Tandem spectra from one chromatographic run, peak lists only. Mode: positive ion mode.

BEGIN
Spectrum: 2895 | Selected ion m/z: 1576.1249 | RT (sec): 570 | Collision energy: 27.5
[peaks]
	146.9823 <85>
	184.0740 <1000>
	185.0767 <56>
	597.4911 <43>
END

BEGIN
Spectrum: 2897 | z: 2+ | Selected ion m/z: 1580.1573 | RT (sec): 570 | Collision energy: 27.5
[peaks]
	295.0835 <289>
	592.5333 <702>
	647.5049 <790>
	716.5300 <567>
	747.4921 <437>
	771.5056 <838>
	775.5934 <700>
	784.5840 <891>
	796.5915 <1000>
	977.0761 <443>
	1613.0793 <518>
	2053.6665 <561>
	2220.7761 <489>
	2456.4927 <464>
	2505.7593 <466>
END

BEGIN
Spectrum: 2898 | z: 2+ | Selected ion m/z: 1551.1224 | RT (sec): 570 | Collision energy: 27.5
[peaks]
	361.1622 <340>
	535.9213 <349>
	545.3403 <393>
	570.5490 <432>
	592.5280 <672>
	609.4982 <432>
	690.1962 <358>
	721.4775 <489>
	753.6208 <688>
	754.6166 <786>
	775.5981 <544>
	784.5870 <958>
	796.5794 <469>
	797.5927 <1000>
	798.5955 <594>
	915.9833 <442>
	1547.6033 <501>
	1601.4309 <528>
END

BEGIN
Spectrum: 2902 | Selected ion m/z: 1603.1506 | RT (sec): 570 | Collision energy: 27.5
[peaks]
	146.9824 <187>
	184.0740 <1000>
	185.0769 <104>
	198.0897 <57>
	540.3345 <41>
	575.5082 <63>
	624.5087 <50>
	647.5061 <156>
	648.5068 <87>
	699.0553 <51>
	771.4941 <55>
	830.5804 <65>
	1285.4467 <52>
END

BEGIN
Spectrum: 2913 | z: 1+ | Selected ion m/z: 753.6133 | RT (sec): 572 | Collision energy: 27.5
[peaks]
	184.0740 <1000>
END

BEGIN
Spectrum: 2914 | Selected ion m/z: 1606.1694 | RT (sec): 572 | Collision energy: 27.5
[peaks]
	184.0739 <1000>
	185.0776 <92>
END

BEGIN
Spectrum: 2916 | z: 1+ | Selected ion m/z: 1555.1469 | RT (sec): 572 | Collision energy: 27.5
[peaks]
	184.0739 <1000>
	185.0774 <45>
END

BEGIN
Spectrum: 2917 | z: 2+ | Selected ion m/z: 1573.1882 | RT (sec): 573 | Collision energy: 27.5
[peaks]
	362.2324 <284>
	523.9608 <324>
	552.3459 <416>
	592.5271 <374>
	647.5052 <536>
	648.5029 <387>
	753.6146 <576>
	771.4934 <487>
	775.5988 <1000>
	776.5938 <369>
	830.5615 <470>
	1087.1484 <296>
	1110.2344 <369>
	2080.3555 <349>
	2867.3875 <465>
END

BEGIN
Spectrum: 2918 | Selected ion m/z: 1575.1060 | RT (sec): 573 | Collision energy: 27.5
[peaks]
	184.0740 <1000>
	185.0772 <70>
END

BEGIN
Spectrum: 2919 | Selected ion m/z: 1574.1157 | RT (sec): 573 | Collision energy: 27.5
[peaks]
	184.0739 <1000>
	808.5969 <46>
END

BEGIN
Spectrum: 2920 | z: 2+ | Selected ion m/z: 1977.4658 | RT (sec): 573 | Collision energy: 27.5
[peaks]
	410.4764 <317>
	593.6528 <308>
	621.8231 <407>
	647.5092 <885>
	716.5315 <431>
	739.5484 <339>
	771.4995 <657>
	775.6012 <657>
	776.6067 <484>
	809.5936 <367>
	830.5731 <1000>
	831.5836 <407>
	1523.4421 <524>
	1605.2214 <390>
	2184.9504 <413>
	2865.8130 <411>
END

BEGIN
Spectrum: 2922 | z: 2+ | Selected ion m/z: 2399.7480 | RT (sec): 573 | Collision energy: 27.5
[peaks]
	378.9843 <615>
	424.1100 <598>
	808.5917 <718>
	1671.4878 <858>
	1954.4271 <853>
	4665.5059 <1000>
END

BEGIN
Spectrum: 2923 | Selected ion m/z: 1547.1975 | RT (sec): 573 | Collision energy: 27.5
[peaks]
	184.0740 <1000>
	185.0769 <109>
	507.4847 <58>
	983.1744 <49>
END

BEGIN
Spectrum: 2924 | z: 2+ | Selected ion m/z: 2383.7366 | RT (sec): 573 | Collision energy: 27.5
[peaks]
	608.4127 <735>
	797.1268 <753>
	1216.1580 <914>
	1820.9830 <1000>
END

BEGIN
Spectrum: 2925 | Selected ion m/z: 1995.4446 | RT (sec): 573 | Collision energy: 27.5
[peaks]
	179.5993 <50>
	184.0740 <1000>
	185.0776 <89>
	189.3348 <47>
	230.3558 <54>
	328.4069 <58>
	331.3176 <82>
	433.9193 <61>
	609.6021 <83>
END

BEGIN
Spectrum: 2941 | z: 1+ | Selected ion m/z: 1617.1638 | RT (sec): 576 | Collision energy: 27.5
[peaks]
	184.0740 <1000>
	185.0774 <48>
END

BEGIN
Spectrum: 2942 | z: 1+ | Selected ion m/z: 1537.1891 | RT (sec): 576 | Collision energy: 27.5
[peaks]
	184.0740 <1000>
END

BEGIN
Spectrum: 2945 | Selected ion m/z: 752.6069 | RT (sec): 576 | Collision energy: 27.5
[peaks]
	184.0741 <1000>
END

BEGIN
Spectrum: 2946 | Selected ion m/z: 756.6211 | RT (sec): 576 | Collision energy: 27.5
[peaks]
	184.0740 <1000>
	185.0775 <344>
	186.0784 <261>
END

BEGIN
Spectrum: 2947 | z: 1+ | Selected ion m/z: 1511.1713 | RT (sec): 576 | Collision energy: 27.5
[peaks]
	184.0740 <1000>
END

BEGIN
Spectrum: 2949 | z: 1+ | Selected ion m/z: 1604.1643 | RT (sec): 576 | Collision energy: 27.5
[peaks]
	184.0740 <1000>
	185.0771 <55>
	575.5033 <46>
	576.5050 <57>
END

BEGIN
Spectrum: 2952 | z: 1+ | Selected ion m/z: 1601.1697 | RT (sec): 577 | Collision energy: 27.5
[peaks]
	184.0740 <1000>
	185.0775 <68>
END

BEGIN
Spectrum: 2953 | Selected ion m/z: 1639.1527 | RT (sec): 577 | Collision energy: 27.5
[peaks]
	184.0740 <1000>
	647.5031 <188>
	648.5057 <105>
	771.4981 <65>
	830.5704 <44>
	831.5703 <40>
END

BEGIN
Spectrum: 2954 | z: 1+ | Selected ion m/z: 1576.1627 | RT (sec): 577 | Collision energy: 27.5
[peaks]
	184.0740 <1000>
	185.0778 <74>
END

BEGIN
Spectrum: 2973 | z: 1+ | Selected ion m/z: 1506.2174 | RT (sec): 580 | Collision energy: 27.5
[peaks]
	184.0739 <1000>
	753.6130 <44>
END

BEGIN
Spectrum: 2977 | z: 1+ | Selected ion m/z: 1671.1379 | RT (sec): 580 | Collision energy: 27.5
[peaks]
	184.0740 <1000>
END

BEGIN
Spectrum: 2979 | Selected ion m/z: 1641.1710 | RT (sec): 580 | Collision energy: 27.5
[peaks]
	184.0739 <1000>
	185.0777 <51>
END

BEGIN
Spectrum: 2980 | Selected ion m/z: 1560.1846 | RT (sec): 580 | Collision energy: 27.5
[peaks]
	184.0740 <1000>
END

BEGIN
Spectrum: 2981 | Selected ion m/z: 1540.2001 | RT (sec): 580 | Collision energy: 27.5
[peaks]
	184.0739 <1000>
	185.0775 <148>
	186.0791 <42>
END

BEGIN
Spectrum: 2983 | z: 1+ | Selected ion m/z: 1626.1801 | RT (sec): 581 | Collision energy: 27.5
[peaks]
	184.0739 <1000>
	185.0769 <54>
END

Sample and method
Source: Mus musculus
MS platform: Thermo Q Exactive Orbitrap
Treatment: dimethyl fumarate
Material: blood plasma
Medium: high-fat diet
Sample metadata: chromatography: Reversed phase; Thermo Acclaim C30 (150 x 2.1mm,3um); sample source: Plasma; diet: HFD
Title: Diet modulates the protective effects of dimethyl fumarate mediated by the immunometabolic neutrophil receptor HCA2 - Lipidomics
